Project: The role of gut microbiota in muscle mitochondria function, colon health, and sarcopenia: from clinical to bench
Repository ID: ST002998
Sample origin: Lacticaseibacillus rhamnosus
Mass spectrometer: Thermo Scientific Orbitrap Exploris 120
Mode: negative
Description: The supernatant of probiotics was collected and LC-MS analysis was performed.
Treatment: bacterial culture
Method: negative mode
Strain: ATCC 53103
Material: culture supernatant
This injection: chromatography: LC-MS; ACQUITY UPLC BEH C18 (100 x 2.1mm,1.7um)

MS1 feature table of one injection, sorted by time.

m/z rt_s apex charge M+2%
534.2 254 9.2e4 - -
609.8 254 8.5e4 - -
330.1 254 8.2e4 - -
472.2 254 7.4e4 - -
813.3 254 7.2e4 - -
564.2 254 6.4e4 - -
611.8 254 6.0e4 - -
285.1 254 6.0e4 - -
673.8 254 5.9e4 - -
751.3 254 5.3e4 - -
752.3 254 5.2e4 - -
507.7 254 4.5e4 - -
127.0 254 3.0e4 - -
298.1 254 9.8e5 1 -
392.7 254 6.3e5 - -
301.1 254 6.2e5 - -
385.2 254 3.6e5 1 24
393.2 254 2.5e5 - -
786.4 254 2.1e5 - -
713.8 254 1.3e5 1 -
699.3 254 1.2e5 - -
563.7 254 1.2e5 - -
703.3 254 9.3e4 - -
271.1 254 9.1e4 - -
619.8 254 8.2e4 - -
401.1 254 8.0e4 - -
384.2 254 6.2e4 - -
451.7 254 5.5e4 - -
548.2 254 5.4e4 - -
650.3 254 5.3e4 - -
457.6 254 5.1e4 - -
479.7 254 5.0e4 - -
620.3 254 4.9e4 - -
552.8 254 4.5e4 - -
602.2 254 4.4e4 - -
252.0 254 3.7e4 - -
317.1 255 8.8e5 - -
685.3 255 6.8e5 1 -
639.3 255 6.3e5 1 -
230.1 255 6.0e5 1 -
470.2 255 3.1e5 - -
516.2 255 2.9e5 - -
469.7 255 2.9e5 - -
381.1 255 2.8e5 - -
718.3 255 2.2e5 - -
623.3 255 2.1e5 - -
458.0 255 1.9e5 - -
335.1 255 1.8e5 - -
558.2 255 1.6e5 - -
404.1 255 1.2e5 - -
714.3 255 1.1e5 - -
531.2 255 1.0e5 - -
490.2 255 1.0e5 - -
832.4 255 7.9e4 - -
722.3 255 6.4e4 - -
505.2 255 5.4e4 - -
827.4 255 5.0e4 - -
428.2 255 5.0e4 - -
688.4 255 4.7e4 - -
246.1 256 8.3e5 - -
244.0 256 4.9e5 1 -
626.8 256 4.7e5 - -
259.1 256 4.4e5 - -
228.1 256 3.8e5 - -
207.0 256 3.8e5 - -
627.3 256 3.1e5 - -
503.7 256 2.8e5 - -
329.0 256 2.7e5 - -
422.1 256 2.6e5 - -
1008.4 256 1.8e5 1 -
940.4 256 1.3e5 - -
455.7 256 1.2e5 - -
238.0 256 1.2e5 - -
840.4 256 1.1e5 - -
775.3 256 9.5e4 1 -
426.1 256 9.3e4 - -
412.2 256 7.0e4 - -
569.2 256 6.2e4 - -
775.8 256 6.0e4 - -
551.2 256 6.0e4 - -
744.4 256 5.0e4 - -
852.9 256 3.7e4 - -
636.3 256 3.1e4 - -
140.0 256 3.0e4 - -
288.0 256 1.4e6 - -
129.0 256 1.3e6 - -
85.0 256 6.4e5 - -
302.1 256 5.7e5 - -
218.0 256 5.2e5 - -
291.1 256 5.1e5 - -
182.0 256 3.3e5 - -
239.0 256 2.7e5 - -
453.1 256 2.4e5 - -
168.0 256 2.0e5 - -
598.2 256 1.7e5 - -
695.8 256 1.7e5 1 -
584.2 256 1.6e5 - -
184.1 256 1.6e5 - -
493.2 256 1.6e5 - -
198.0 256 1.5e5 - -
269.1 256 1.4e5 - -
458.2 256 1.3e5 - -
652.1 256 1.1e5 - -
696.3 256 1.0e5 - -
402.2 256 1.0e5 - -
561.2 256 9.8e4 - -
707.9 256 9.8e4 - -
226.0 256 9.4e4 - -
325.5 256 8.7e4 - -
563.1 256 8.5e4 - -
426.2 256 8.0e4 - -
771.9 256 7.2e4 - -
456.2 256 6.8e4 - -
1143.0 256 6.1e4 - -
633.3 256 6.0e4 - -
637.8 256 5.5e4 - -
458.7 256 5.5e4 - -
407.7 256 5.1e4 - -
575.2 257 1.0e6 1 -
175.0 257 9.4e5 - -
345.1 257 7.9e5 - -
865.4 257 4.7e5 1 -
524.2 257 4.3e5 1 -
338.1 257 3.2e5 - -
157.0 257 2.9e5 - -
582.2 257 2.9e5 1 -
400.2 257 2.8e5 - -
483.1 257 2.8e5 - -
441.7 257 2.7e5 - -
328.1 257 1.8e5 - -
401.7 257 1.4e5 - -
804.4 257 1.3e5 - -
767.8 257 1.2e5 - -
543.2 257 1.2e5 - -
442.2 257 1.1e5 - -
910.4 257 9.5e4 - -
884.4 257 7.9e4 - -
1143.5 257 7.5e4 - -
364.1 257 6.8e4 - -
770.3 257 6.2e4 - -
677.3 257 5.3e4 - -
356.7 257 5.1e4 - -
521.2 257 4.9e4 - -
919.4 257 4.8e4 - -
135.0 257 4.2e4 - -
306.1 258 1.5e6 1 -
599.3 258 1.2e6 1 -
599.8 258 7.3e5 - -
370.2 258 4.4e5 - -
257.1 258 4.2e5 - -
199.0 258 3.8e5 - -
682.3 258 3.6e5 1 -
741.4 258 2.9e5 1 -
616.3 258 2.6e5 1 -
433.1 258 2.4e5 - -
376.1 258 2.3e5 - -
606.2 258 2.1e5 - -
608.8 258 2.0e5 - -
432.2 258 2.0e5 - -
242.1 258 1.5e5 - -
574.2 258 1.5e5 - -
663.2 258 9.9e4 - -
765.9 258 8.6e4 - -
760.3 258 7.0e4 - -
522.2 258 7.0e4 - -
506.1 258 6.9e4 - -
644.3 258 6.5e4 - -
560.2 258 6.1e4 - -
756.3 258 5.3e4 - -
94.0 258 4.9e4 - -
928.4 258 3.6e4 - -
170.0 258 3.5e4 - -
517.2 258 9.3e5 1 -
354.1 258 5.3e5 1 -
233.0 258 4.5e5 - -
936.4 258 3.8e5 1 16
527.1 258 3.4e5 - -
851.4 258 2.8e5 1 -
512.7 258 2.5e5 - -
682.8 258 2.4e5 - -
720.3 258 2.3e5 - -
880.4 258 2.3e5 1 -
467.7 258 1.9e5 - -
212.1 258 1.8e5 - -
235.0 258 1.8e5 - -
566.8 258 1.7e5 - -
214.1 258 1.5e5 - -
211.0 258 1.4e5 - -
668.3 258 1.3e5 1 -
359.7 258 1.3e5 - -
726.3 258 1.2e5 - -
668.8 258 1.0e5 - -
513.2 258 1.0e5 - -
567.3 258 9.9e4 - -
765.4 258 9.6e4 - -
637.3 258 9.0e4 1 -
479.2 258 8.7e4 - -
647.8 258 8.3e4 - -
463.2 258 7.8e4 - -
438.1 258 7.7e4 - -
